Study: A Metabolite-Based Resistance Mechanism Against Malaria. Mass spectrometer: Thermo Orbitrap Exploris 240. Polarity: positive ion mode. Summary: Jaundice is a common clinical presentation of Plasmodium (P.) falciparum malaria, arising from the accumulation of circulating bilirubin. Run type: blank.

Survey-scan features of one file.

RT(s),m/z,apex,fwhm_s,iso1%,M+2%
92,288.2528,4.1e4,284,-,-
92,124.0390,3.0e4,256,-,-
92,188.9572,2.0e4,12,-,-
92,409.3709,1.9e4,40,-,-
92,282.2211,1.9e4,290,-,-
92,174.1118,1.5e4,11,-,-
92,302.2319,1.2e4,10,-,-
92,184.1328,1.1e4,29,-,-
93,70.0650,9.9e4,24,-,-
93,316.2112,9.0e4,6,-,-
93,95.0601,6.7e4,19,-,-
93,202.1793,5.5e4,4,-,-
93,89.0594,5.1e4,5,-,-
93,222.1484,4.6e4,6,-,-
93,68.0493,4.4e4,27,-,-
93,86.0728,3.9e4,14,-,-
93,153.1383,3.8e4,6,-,-
93,194.1396,2.8e4,20,-,-
93,132.0845,2.6e4,23,-,-
93,271.2738,2.3e4,6,-,-
93,85.0394,2.2e4,19,-,-
93,155.1287,2.0e4,8,-,-
93,178.1083,2.0e4,6,-,-
93,167.1287,1.9e4,6,-,-
93,244.1539,1.7e4,165,-,-
93,651.1440,1.6e4,6,-,-
93,127.1227,1.5e4,21,-,-
93,102.0547,1.3e4,92,-,-
93,314.2683,1.1e4,40,-,-
94,144.1380,1.0e5,4,-,-
94,136.1118,8.4e4,4,-,-
94,97.0394,8.3e4,4,-,-
94,215.1246,7.9e4,3,-,-
94,183.0985,6.7e4,3,-,-
94,61.0413,6.1e4,11,-,-
94,243.2062,6.0e4,4,-,-
94,89.0707,5.3e4,4,-,-
94,198.1484,5.2e4,4,-,-
94,254.1593,5.1e4,12,-,-
94,616.1752,4.8e4,10,38,-
